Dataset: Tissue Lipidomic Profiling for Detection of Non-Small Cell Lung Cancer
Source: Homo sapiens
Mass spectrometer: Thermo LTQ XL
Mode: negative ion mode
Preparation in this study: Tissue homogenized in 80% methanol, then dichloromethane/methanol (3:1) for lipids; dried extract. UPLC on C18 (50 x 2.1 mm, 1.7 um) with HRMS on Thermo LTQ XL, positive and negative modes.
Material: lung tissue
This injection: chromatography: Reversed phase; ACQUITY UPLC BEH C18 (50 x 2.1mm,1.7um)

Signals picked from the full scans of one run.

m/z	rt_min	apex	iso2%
750.5457	8.71	3.7e7	14
742.5409	8.78	3.9e7	13
191.0191	8.78	1.6e7	1
818.5927	8.78	2.5e6	16
777.5616	8.81	3.3e6	-
764.5823	8.85	1.2e7	12
173.0083	8.85	2.9e6	-
790.5982	8.88	1.6e7	13
802.5611	8.88	2.5e6	15
840.5765	8.88	1.9e6	15
840.6140	8.99	4.1e6	14
753.5646	9.03	2.8e6	5
816.6134	9.03	2.3e6	13
112.9843	9.10	7.9e6	-
377.0860	9.10	3.0e6	29
455.1024	9.10	2.1e6	5
217.0481	9.10	1.7e6	-
404.1050	9.13	3.1e6	3
792.5562	9.17	4.1e6	14
674.5140	9.20	3.5e6	9
768.5557	9.31	6.9e6	12
750.5462	9.38	1.1e8	12
776.5607	9.38	6.3e6	-
932.6247	9.38	4.9e6	17
1092.6622	9.38	2.3e6	22
700.5305	9.41	7.4e7	11
882.6120	9.41	3.5e6	15
371.1368	9.41	2.4e6	-
1042.6466	9.45	2.1e6	22
730.5397	9.48	1.6e6	15
726.5459	9.52	1.8e7	11
112.9843	9.52	5.2e6	-
1068.6622	9.55	1.4e6	18
404.1049	9.59	2.6e6	4
223.0281	9.59	2.2e6	9
239.0595	9.59	2.1e6	-
1099.2738	9.59	2.0e6	102
165.0400	9.59	1.6e6	8
377.0859	9.62	3.0e6	32
829.6452	9.66	3.3e6	14
772.5509	9.66	2.8e6	14
775.9527	9.66	2.5e6	-
610.5426	9.69	1.5e7	9
678.5301	9.69	7.5e6	10
627.5328	9.69	5.4e6	11
600.5138	9.69	5.0e6	31
191.0191	9.69	2.4e6	2
752.5610	9.73	5.2e6	12
173.0083	9.73	1.5e6	-
806.5932	9.80	2.2e7	14
908.6243	9.84	1.3e6	21
803.6295	9.87	1.2e7	14
802.5614	9.87	1.8e6	11
764.5609	9.87	1.6e6	17
832.6094	9.98	4.3e7	15
794.5719	9.98	1.7e7	14
704.5457	9.98	5.0e6	10
636.5582	9.98	3.2e6	10
855.6613	10.01	2.5e7	16
730.5615	10.01	2.6e6	13
662.5741	10.01	1.9e6	12
976.6507	10.01	1.5e6	21
112.9843	10.05	6.3e6	-
829.6454	10.09	6.5e6	16
705.5797	10.13	2.0e6	11
678.5608	10.13	1.3e6	-
688.5897	10.15	5.1e6	12
756.5772	10.18	5.2e6	12
858.6246	10.22	1.6e6	17
776.5613	10.24	4.3e6	17
377.0861	10.34	4.6e6	-
404.1050	10.34	4.4e6	4
379.0828	10.34	1.4e6	-
455.1025	10.40	3.9e6	4
752.5613	10.40	3.4e6	13
718.5405	10.50	2.2e6	12
714.5456	10.58	2.0e6	13
778.5768	10.58	1.6e6	16
770.5717	10.64	1.8e6	14
744.5570	10.72	6.3e7	12
926.6356	10.72	3.2e6	15
1086.6729	10.72	2.5e6	20
612.5581	10.72	1.2e6	11
805.6453	10.91	1.2e6	14
843.6607	10.97	2.8e6	16
217.0481	10.97	2.5e6	37
842.5934	10.99	9.5e6	16
857.6768	11.05	2.4e6	16
191.0192	11.08	3.4e6	2
875.6875	11.10	3.1e6	16
173.0084	11.10	1.5e6	-
816.5778	11.14	1.2e7	14
778.5773	11.16	1.3e7	15
1120.6940	11.22	1.5e6	26
817.6433	11.22	1.4e6	16
112.9844	11.24	6.4e6	-
776.6034	11.28	1.5e6	-
744.5785	11.28	1.4e6	15
868.6087	11.34	1.6e6	17
112.9843	11.43	9.3e6	-
792.6140	11.45	2.0e6	15
843.6612	11.47	1.7e6	16
112.9843	11.61	1.1e7	-
295.0649	11.61	7.4e6	-
455.1025	11.67	9.7e6	3
248.9605	11.67	4.5e6	1
112.9843	11.69	1.1e7	1
377.0861	11.69	8.1e6	32
404.1051	11.69	6.2e6	4
371.1369	11.69	2.9e6	-
780.5926	11.69	1.6e6	14
804.5926	11.88	1.2e6	16
702.5456	11.94	2.4e6	10
778.5770	12.02	4.5e6	-
728.5619	12.12	1.7e7	12
1070.6782	12.12	1.6e6	21
223.0281	12.30	1.1e6	10
248.9605	12.32	1.2e6	-
1152.7651	12.32	1.2e6	24
732.5773	12.51	6.0e6	12
664.5898	12.51	4.3e6	10
925.6641	12.51	2.7e6	16
754.5768	12.51	1.4e6	14
128.0090	12.51	1.2e6	-
857.6780	12.53	6.8e7	16
776.9608	12.64	2.1e6	-
191.0192	12.64	1.3e6	-
655.5642	12.68	2.1e6	10
628.5451	12.70	2.1e6	34
638.5741	12.72	1.1e7	10
706.5615	12.72	8.3e6	10
707.5957	12.76	4.5e6	12
682.5746	12.76	1.9e6	12
831.6616	12.82	3.7e7	15
758.5932	12.86	2.8e7	14
680.5766	12.86	5.4e6	-
690.6060	12.87	5.1e7	13
883.6924	12.87	2.5e6	18
664.5900	13.01	1.1e7	12
732.5774	13.03	8.1e6	12
654.5610	13.03	1.4e6	-
112.9843	13.05	7.4e6	-
857.6771	13.09	1.5e7	16
112.9843	13.14	8.1e6	-
455.1025	13.14	4.0e6	3
404.1050	13.20	3.6e6	-
784.6087	13.22	1.5e6	-
377.0861	13.24	6.0e6	32
217.0482	13.24	2.7e6	32
191.0192	13.24	1.5e6	-
173.0084	13.24	1.2e6	-
922.6618	13.30	7.9e6	18
844.6453	13.30	6.7e6	-
871.6627	13.30	5.0e6	17
846.6467	13.30	2.9e6	12
716.6214	13.30	1.3e6	14
854.6745	13.32	2.4e7	17
798.6032	13.32	4.6e6	13
112.9843	13.34	6.0e6	-
806.6082	13.34	2.2e6	-
896.6458	13.36	8.9e6	14
772.5874	13.36	8.0e6	13
845.6478	13.36	4.0e6	-
822.6028	13.36	3.1e6	-
828.6589	13.38	2.7e7	16
859.6926	13.38	2.5e7	15
818.6297	13.38	5.2e6	40
640.5896	13.40	3.4e6	10
824.6175	13.40	1.4e6	17
870.6243	13.41	1.8e7	16
692.6210	13.43	1.7e7	12
833.6768	13.43	1.2e7	15
191.0191	13.43	6.0e6	-
710.6330	13.43	5.0e6	12
760.6083	13.43	3.0e6	12
682.5922	13.43	2.0e6	30
173.0083	13.43	1.7e6	-
778.6188	13.43	1.5e6	13
680.6114	13.43	1.4e6	-
709.6111	13.43	1.3e6	-
844.6094	13.45	7.3e7	15
871.6925	13.45	6.3e6	17
894.6238	13.47	1.5e6	-
845.6770	13.49	4.5e7	15
652.5897	13.49	4.4e6	11
913.6644	13.49	1.2e6	16
223.0281	13.51	7.9e6	10
165.0400	13.51	6.1e6	7
877.7028	13.51	5.9e6	17
239.0596	13.51	5.6e6	-
313.0789	13.51	4.8e6	-
149.0086	13.51	2.9e6	-
704.6212	13.51	1.7e6	15
720.5773	13.51	1.5e6	9
297.0474	13.51	1.3e6	-
224.0272	13.51	1.2e6	-
112.9845	13.53	4.6e6	-
922.6931	13.53	1.3e6	-
341.1093	13.55	1.2e7	-
678.6054	13.55	1.0e7	-
